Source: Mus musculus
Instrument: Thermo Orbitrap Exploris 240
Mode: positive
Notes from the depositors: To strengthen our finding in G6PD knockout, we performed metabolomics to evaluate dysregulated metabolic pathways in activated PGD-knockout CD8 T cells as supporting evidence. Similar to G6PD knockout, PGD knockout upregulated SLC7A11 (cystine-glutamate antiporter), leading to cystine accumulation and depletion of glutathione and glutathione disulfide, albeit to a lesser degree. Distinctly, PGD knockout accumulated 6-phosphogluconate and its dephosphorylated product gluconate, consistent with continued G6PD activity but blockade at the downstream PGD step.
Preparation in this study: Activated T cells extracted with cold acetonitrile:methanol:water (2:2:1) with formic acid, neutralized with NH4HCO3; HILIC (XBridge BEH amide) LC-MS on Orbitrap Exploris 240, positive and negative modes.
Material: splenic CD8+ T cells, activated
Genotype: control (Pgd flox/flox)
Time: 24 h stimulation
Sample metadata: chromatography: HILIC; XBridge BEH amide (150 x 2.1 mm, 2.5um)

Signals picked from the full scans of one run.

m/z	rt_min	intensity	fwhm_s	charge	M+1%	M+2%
177.051	13.17	5.7e4	5	-	-	-
221.991	13.17	5.2e4	12	-	-	-
389.257	13.17	5.1e4	69	-	-	-
147.085	13.17	4.8e4	16	-	-	-
483.087	13.17	4.5e4	10	-	-	-
339.013	13.17	4.4e4	5	-	-	-
172.133	13.17	4.4e4	9	-	-	-
323.094	13.17	4.2e4	9	-	-	-
442.147	13.20	1.9e5	7	-	-	-
148.073	13.20	1.5e5	11	-	-	-
130.047	13.20	1.3e5	8	-	-	-
314.951	13.20	7.0e4	10	-	-	-
264.996	13.20	6.7e4	8	-	-	-
464.129	13.20	5.9e4	5	-	-	-
335.049	13.20	5.7e4	12	-	-	-
481.118	13.20	5.4e4	9	-	-	-
371.047	13.20	5.0e4	12	-	-	-
482.103	13.20	4.3e4	10	-	-	-
336.034	13.22	2.4e5	9	1	10	39
295.007	13.22	2.3e5	10	-	-	-
297.002	13.22	9.3e4	10	-	-	-
250.997	13.22	8.0e4	23	-	-	-
469.071	13.22	7.4e4	8	-	-	-
324.078	13.22	6.6e4	8	-	-	-
565.138	13.22	6.6e4	7	-	-	-
358.015	13.22	4.7e4	8	-	-	-
357.032	13.22	4.6e4	11	-	-	-
195.129	13.22	4.4e4	47	-	-	-
468.087	13.22	4.1e4	9	-	-	-
812.360	13.22	3.6e4	5	-	-	-
230.991	13.24	4.4e5	16	1	6	32
155.043	13.24	3.3e5	12	-	-	-
187.001	13.24	2.1e5	13	-	-	-
322.018	13.24	2.0e5	10	-	-	-
162.076	13.24	1.3e5	8	-	-	-
134.047	13.24	1.1e5	7	-	-	-
148.043	13.24	1.1e5	10	-	-	-
253.978	13.24	1.1e5	18	-	-	-
177.025	13.24	9.2e4	9	-	-	-
456.039	13.24	7.9e4	7	-	-	-
324.013	13.24	7.8e4	8	-	-	-
206.991	13.24	7.5e4	19	-	-	-
188.996	13.24	6.8e4	18	-	-	-
428.044	13.24	6.8e4	8	-	-	-
204.111	13.24	6.2e4	7	-	-	-
298.052	13.24	5.6e4	7	-	-	-
273.108	13.24	5.6e4	10	-	-	-
344.000	13.24	5.1e4	7	-	-	-
625.738	13.24	4.6e4	8	2	62	-
299.135	13.24	4.5e4	5	-	-	-
455.055	13.24	4.4e4	5	-	-	-
346.979	13.24	4.2e4	5	-	-	-
634.744	13.24	3.9e4	10	2	64	-
255.978	13.24	3.7e4	13	-	-	-
323.002	13.26	6.7e5	10	1	9	39
245.113	13.26	4.3e5	6	1	11	-
190.118	13.26	1.6e5	6	-	-	-
178.008	13.26	1.2e5	8	-	-	-
380.989	13.26	1.1e5	15	-	-	-
344.984	13.26	9.7e4	7	-	-	-
302.134	13.26	6.7e4	7	-	-	-
254.980	13.26	5.8e4	15	-	-	-
382.985	13.26	4.5e4	18	-	-	-
326.995	13.26	4.4e4	19	-	-	-
261.101	13.26	3.7e4	6	-	-	-
610.095	13.29	4.6e5	7	1	29	-
323.102	13.29	3.7e5	8	1	10	-
345.084	13.29	3.3e5	7	-	-	-
249.002	13.29	2.4e5	21	-	-	-
625.115	13.29	1.2e5	8	1	40	-
741.126	13.29	1.1e5	6	-	-	-
630.070	13.29	9.0e4	6	-	-	-
627.122	13.29	5.8e4	6	-	-	-
217.154	13.29	3.9e4	8	-	-	-
156.102	13.31	2.0e5	8	-	-	-
261.144	13.31	9.6e4	5	-	-	-
346.020	13.31	8.9e4	9	-	-	-
293.098	13.33	6.5e5	9	1	10	-
156.027	13.33	1.6e5	11	-	-	-
348.070	13.33	1.5e5	8	1	24	-
420.969	13.33	1.0e5	8	-	-	-
876.882	13.33	8.0e4	8	2	86	-
267.082	13.33	6.6e4	8	-	-	-
306.954	13.33	6.5e4	5	-	-	-
328.958	13.33	6.2e4	5	-	-	-
422.965	13.33	4.6e4	5	-	-	-
234.097	13.33	3.7e4	9	-	-	-
204.088	13.33	3.7e4	12	-	-	-
202.078	13.35	6.1e5	67	-	-	-
318.077	13.35	3.5e5	5	-	-	-
287.932	13.35	2.5e5	7	-	-	-
137.983	13.35	1.6e5	5	-	-	-
304.958	13.35	1.5e5	7	-	-	-
289.927	13.35	1.1e5	7	-	-	-
364.033	13.35	1.0e5	5	-	-	-
402.926	13.35	7.2e4	5	-	-	-
362.946	13.35	6.0e4	5	-	-	-
205.082	13.35	4.5e4	12	-	-	-
404.921	13.35	4.3e4	5	-	-	-
422.050	13.35	4.1e4	5	-	-	-
239.088	13.35	3.7e4	6	-	-	-
241.155	13.37	5.9e5	9	1	10	-
360.124	13.37	4.3e5	8	1	12	-
259.109	13.37	2.8e5	7	-	-	-
198.053	13.37	2.6e5	8	-	-	-
173.021	13.37	2.6e5	8	-	-	-
284.207	13.37	2.5e5	66	-	-	-
135.101	13.37	1.7e5	11	-	-	-
191.066	13.37	1.0e5	8	-	-	-
262.103	13.37	1.0e5	7	-	-	-
231.097	13.37	8.3e4	9	-	-	-
440.061	13.37	8.0e4	7	-	-	-
284.107	13.37	7.2e4	7	-	-	-
239.128	13.37	5.3e4	64	-	-	-
166.086	13.37	5.0e4	14	-	-	-
197.127	13.37	4.6e4	55	-	-	-
191.164	13.37	3.9e4	64	-	-	-
291.640	13.37	3.9e4	33	-	-	-
550.217	13.37	3.9e4	47	-	-	-
414.065	13.37	3.7e4	8	-	-	-
362.084	13.40	7.1e5	8	1	7	-
240.180	13.40	4.8e5	66	-	-	-
227.660	13.40	2.2e5	4	-	-	-
361.088	13.40	1.9e5	7	-	-	-
342.113	13.40	1.5e5	8	-	-	-
404.131	13.40	1.2e5	5	-	-	-
125.000	13.40	1.2e5	7	-	-	-
386.120	13.40	1.1e5	7	-	-	-
171.005	13.40	1.1e5	8	-	-	-
224.131	13.40	9.4e4	20	-	-	-
238.045	13.40	9.2e4	7	-	-	-
184.073	13.40	7.7e4	8	-	-	-
378.059	13.40	7.4e4	9	-	-	-
259.120	13.40	6.6e4	7	-	-	-
171.088	13.40	6.3e4	7	-	-	-
252.144	13.40	4.3e4	11	-	-	-
275.975	13.40	3.9e4	11	-	-	-
192.138	13.40	3.9e4	14	-	-	-
124.999	13.40	3.8e4	7	-	-	-
256.939	13.40	3.8e4	49	-	-	-
238.147	13.40	3.7e4	26	-	-	-
212.043	13.42	3.9e5	7	-	-	-
316.163	13.42	1.6e5	7	-	-	-
360.150	13.42	8.8e4	8	-	-	-
234.170	13.42	7.4e4	56	-	-	-
392.287	13.42	7.4e4	71	-	-	-
328.233	13.42	7.0e4	66	-	-	-
185.165	13.42	5.2e4	100	-	-	-
142.939	13.42	5.1e4	12	-	-	-
264.979	13.42	4.8e4	23	-	-	-
142.123	13.42	4.4e4	22	-	-	-
195.116	13.42	4.4e4	14	-	-	-
302.064	13.42	3.9e4	6	-	-	-
300.645	13.42	3.9e4	24	-	-	-
586.095	13.44	4.6e5	6	1	26	12
286.151	13.44	4.0e5	6	1	13	-
307.973	13.44	3.8e5	28	1	8	46
405.009	13.44	3.4e5	7	1	27	14
276.119	13.44	2.9e5	7	1	10	-
315.059	13.44	2.6e5	7	1	27	13
375.199	13.44	1.9e5	7	1	13	-
589.044	13.44	1.4e5	7	1	42	-
391.066	13.44	1.3e5	6	-	-	-
189.123	13.44	1.0e5	9	-	-	-
567.062	13.44	9.3e4	6	-	-	-
158.012	13.44	7.9e4	19	-	-	-
700.100	13.44	7.3e4	6	-	-	-
271.968	13.44	6.4e4	24	-	-	-
186.008	13.44	6.3e4	7	-	-	-
591.051	13.44	6.2e4	7	-	-	-
473.119	13.44	6.2e4	4	-	-	-
422.036	13.44	6.0e4	9	-	-	-
165.051	13.44	4.8e4	26	-	-	-
164.092	13.44	4.6e4	9	-	-	-
429.012	13.44	4.1e4	6	-	-	-
436.342	13.44	3.8e4	10	-	-	-
143.081	13.44	3.6e4	6	-	-	-
356.076	13.46	2.9e5	6	1	12	-
144.065	13.46	1.6e5	7	-	-	-
157.083	13.46	9.6e4	17	-	-	-
198.085	13.46	8.0e4	9	-	-	-
365.105	13.46	7.9e4	13	-	-	-
464.082	13.46	7.7e4	6	-	-	-
353.027	13.46	6.9e4	6	-	-	-
382.200	13.46	6.3e4	12	-	-	-
304.124	13.46	5.5e4	13	-	-	-
235.092	13.46	4.8e4	6	-	-	-
344.984	13.46	4.7e4	9	-	-	-
177.024	13.46	4.6e4	8	-	-	-
288.978	13.46	4.0e4	26	-	-	-
176.037	13.46	3.7e4	9	-	-	-
175.108	13.49	7.2e5	8	1	4	16
178.008	13.49	1.6e5	12	-	-	-
160.137	13.49	4.0e4	8	-	-	-
160.137	13.49	3.8e4	6	-	-	-
170.092	13.52	4.7e5	16	1	4	-
349.054	13.52	4.3e4	8	-	-	-
686.098	13.55	2.8e5	7	1	31	-
405.209	13.55	1.1e5	8	-	-	-
276.066	13.55	1.0e5	10	-	-	-
631.149	13.55	9.8e4	7	1	38	43
416.225	13.55	6.6e4	8	-	-	-
256.142	13.55	6.5e4	8	-	-	-
286.113	13.55	5.6e4	13	-	-	-
708.080	13.55	4.2e4	7	-	-	-
428.036	13.57	6.5e5	16	1	23	10
340.081	13.57	3.6e5	8	1	8	-
122.081	13.57	2.2e5	14	-	-	-
335.074	13.57	1.7e5	7	-	-	-
223.045	13.57	1.4e5	13	-	-	-
174.160	13.57	1.4e5	14	-	-	-
241.129	13.57	1.3e5	7	-	-	-
249.071	13.57	7.2e4	8	-	-	-
362.063	13.57	6.3e4	8	-	-	-
450.018	13.57	6.3e4	8	1	22	-
277.103	13.57	5.7e4	10	1	24	-
168.989	13.57	5.7e4	14	-	-	-
322.070	13.60	7.0e5	8	1	8	-
276.192	13.60	3.0e5	7	-	-	-
263.013	13.60	2.6e5	8	-	-	-
361.079	13.60	1.5e5	7	-	-	-
339.097	13.60	8.6e4	9	-	-	-
361.183	13.63	6.1e5	8	1	12	3
203.053	13.63	5.3e5	6	-	-	-
156.076	13.63	1.0e5	8	-	-	-
282.057	13.63	9.7e4	6	-	-	-
283.019	13.63	6.8e4	6	-	-	-
258.144	13.63	5.1e4	6	-	-	-
401.214	13.63	3.8e4	11	-	-	-
447.067	13.65	2.6e5	6	1	18	-
215.016	13.65	1.0e5	7	-	-	-
145.049	13.65	9.4e4	7	-	-	-
405.009	13.65	6.9e4	9	-	-	-
324.059	13.65	6.9e4	6	-	-	-
187.000	13.68	3.8e5	10	-	-	-
293.098	13.68	3.1e5	7	-	-	-
273.037	13.68	2.1e5	7	-	-	-
192.032	13.68	8.7e4	11	-	-	-
291.119	13.68	7.1e4	10	-	-	-
422.036	13.68	6.9e4	8	1	30	-
336.894	13.68	5.2e4	16	-	-	-
256.928	13.68	4.8e4	20	-	-	-
120.966	13.68	4.7e4	21	-	-	-
140.994	13.68	3.8e4	11	-	-	-
424.102	13.68	3.7e4	6	-	-	-
218.125	13.70	6.6e5	8	1	5	-
327.596	13.70	3.7e5	7	-	-	-
309.129	13.70	1.6e5	21	-	-	-
196.961	13.70	1.3e5	7	-	-	-
280.964	13.70	1.3e5	20	-	-	-
351.158	13.70	6.9e4	12	-	-	-
198.096	13.70	5.6e4	9	-	-	-
284.080	13.70	4.3e4	14	-	-	-
287.941	13.70	4.2e4	12	-	-	-
218.943	13.70	4.0e4	11	-	-	-
200.068	13.70	3.9e4	7	-	-	-
210.060	13.70	3.7e4	8	-	-	-
311.136	13.70	3.6e4	17	-	-	-
202.078	13.72	6.0e5	11	-	-	-
580.992	13.72	4.9e5	7	1	13	43
140.002	13.72	3.4e5	12	-	-	-
133.086	13.72	3.1e5	105	-	-	-
529.985	13.72	3.1e5	8	1	20	12
307.083	13.72	2.9e5	5	-	-	-
529.972	13.72	2.0e5	8	1	32	-
488.009	13.72	2.0e5	8	1	14	44
678.969	13.72	1.9e5	7	-	-	-
487.007	13.72	1.3e5	7	-	-	-
680.964	13.72	8.7e4	7	-	-	-
654.186	13.72	7.2e4	5	-	-	-
207.998	13.72	7.0e4	9	-	-	-
404.025	13.72	6.7e4	7	-	-	-
693.012	13.72	6.7e4	7	-	-	-
449.076	13.72	5.7e4	11	-	-	-
187.019	13.72	5.7e4	8	-	-	-
136.061	13.72	5.4e4	7	-	-	-
441.111	13.72	5.1e4	7	-	-	-
553.061	13.72	5.0e4	8	-	-	-
294.938	13.72	4.7e4	7	-	-	-
289.980	13.72	4.3e4	11	-	-	-
188.023	13.72	4.2e4	5	-	-	-
247.048	13.72	4.0e4	9	-	-	-
243.026	13.75	4.2e5	14	1	6	16
261.037	13.75	3.9e5	6	-	-	-
767.056	13.75	3.6e5	5	1	28	48
744.083	13.75	3.5e5	7	1	29	11
674.073	13.75	2.6e5	5	1	31	39
703.957	13.75	2.3e5	5	1	25	-
525.029	13.75	1.9e5	6	-	-	-
200.023	13.75	1.7e5	9	-	-	-
673.070	13.75	1.6e5	5	-	-	-
627.949	13.75	1.4e5	7	1	34	-
158.012	13.75	1.3e5	9	-	-	-
865.033	13.75	1.2e5	5	-	-	-
237.979	13.75	8.7e4	8	-	-	-
263.044	13.75	8.1e4	6	-	-	-
181.028	13.75	7.8e4	12	-	-	-
303.047	13.75	7.4e4	7	-	-	-
546.999	13.75	7.3e4	8	1	32	-
227.658	13.75	7.1e4	9	-	-	-
589.994	13.75	6.9e4	6	-	-	-
801.934	13.75	6.6e4	5	-	-	-
725.925	13.75	6.5e4	7	-	-	-
589.009	13.75	6.5e4	8	1	34	-
259.021	13.75	6.2e4	8	-	-	-
867.028	13.75	5.9e4	5	-	-	-
308.091	13.75	5.4e4	22	-	-	-
338.076	13.75	5.4e4	5	-	-	-
392.915	13.75	5.3e4	8	-	-	-
772.050	13.75	5.1e4	5	-	-	-
570.999	13.75	4.6e4	6	-	-	-
275.934	13.75	4.3e4	8	-	-	-
158.996	13.75	4.2e4	12	-	-	-
677.053	13.75	3.8e4	5	-	-	-
341.003	13.77	6.4e5	7	1	8	24
322.993	13.77	6.2e5	10	1	9	27
290.082	13.77	4.0e5	7	-	-	-
225.016	13.77	2.2e5	6	-	-	-
163.133	13.77	2.0e5	127	-	-	-
444.032	13.77	1.8e5	7	1	32	-
278.063	13.77	1.6e5	6	-	-	-
360.150	13.77	1.5e5	10	1	15	-
468.122	13.77	1.0e5	9	-	-	-
196.073	13.77	9.5e4	8	-	-	-
127.039	13.77	8.9e4	9	-	-	-
174.087	13.77	6.4e4	60	-	-	-
192.039	13.77	6.3e4	7	-	-	-
171.055	13.77	5.8e4	7	-	-	-
184.045	13.77	5.2e4	9	-	-	-
207.005	13.77	4.4e4	6	-	-	-
227.023	13.77	4.1e4	5	-	-	-
189.057	13.77	4.0e4	11	-	-	-
680.930	13.77	3.8e4	5	-	-	-
340.019	13.77	3.7e4	7	-	-	-
222.001	13.77	3.7e4	9	-	-	-
132.102	13.79	6.4e5	16	-	-	-
248.035	13.79	3.0e5	8	-	-	-
599.979	13.79	2.6e5	7	1	25	-
272.071	13.79	2.4e5	8	-	-	-
234.087	13.79	2.3e5	7	1	12	-
186.052	13.79	2.3e5	7	-	-	-
228.111	13.79	1.5e5	7	-	-	-
212.149	13.79	1.4e5	11	-	-	-
506.958	13.79	1.4e5	7	1	28	16
291.130	13.79	1.4e5	6	-	-	-
582.953	13.79	1.0e5	7	1	36	-
523.972	13.79	8.9e4	7	1	31	-
290.123	13.79	7.6e4	23	-	-	-
242.034	13.79	6.1e4	22	-	-	-
506.945	13.79	4.2e4	9	-	-	-
362.985	13.79	4.1e4	8	-	-	-
505.001	13.79	4.1e4	10	-	-	-
146.980	13.81	3.9e5	16	-	-	-
325.092	13.81	8.0e4	4	-	-	-
581.969	13.81	7.1e4	6	-	-	-
505.974	13.81	4.2e4	8	-	-	-
227.114	13.83	7.0e5	8	1	6	-
481.976	13.83	3.7e4	8	-	-	-
229.118	13.86	2.3e5	10	1	7	-
523.998	13.89	4.1e5	9	1	30	14
164.008	13.89	5.4e4	8	-	-	-
163.075	13.92	6.3e4	124	-	-	-
302.946	13.92	3.6e4	13	-	-	-
196.126	13.94	4.6e5	248	-	-	-
147.022	13.94	4.6e4	48	-	-	-
195.118	13.94	4.5e4	28	-	-	-
135.102	13.96	1.8e5	24	-	-	-
213.123	13.96	1.7e5	17	-	-	-
152.128	13.96	1.1e5	77	-	-	-
168.123	13.96	1.1e5	51	-	-	-
173.078	13.96	9.1e4	44	-	-	-
212.128	13.96	4.7e4	45	-	-	-
183.102	13.96	3.9e4	47	-	-	-
366.053	13.98	2.8e5	14	-	-	-
227.661	13.98	2.0e5	8	-	-	-
342.017	13.98	1.7e5	15	-	-	-
425.044	13.98	1.1e5	8	-	-	-
264.054	13.98	9.2e4	14	-	-	-
382.075	13.98	8.5e4	14	-	-	-
279.159	13.98	7.8e4	42	-	-	-
287.086	13.98	6.1e4	12	-	-	-
339.108	13.98	6.1e4	8	-	-	-
251.185	13.98	5.5e4	28	-	-	-
372.124	13.98	5.2e4	15	-	-	-
691.069	13.98	4.8e4	9	-	-	-
421.983	13.98	4.3e4	16	-	-	-
132.965	13.98	4.2e4	37	-	-	-
128.070	13.98	3.8e4	50	-	-	-
151.111	13.98	3.7e4	89	-	-	-
310.176	14.01	1.8e5	8	1	15	-
353.124	14.01	1.1e5	7	-	-	-
199.180	14.01	1.0e5	48	-	-	-
326.014	14.01	6.9e4	17	-	-	-
207.159	14.01	6.5e4	24	-	-	-
587.039	14.01	6.4e4	8	-	-	-
304.175	14.01	5.9e4	42	-	-	-
563.093	14.01	5.5e4	9	-	-	-
285.210	14.01	5.3e4	21	-	-	-
550.206	14.01	4.4e4	7	-	-	-
282.050	14.01	4.2e4	14	-	-	-
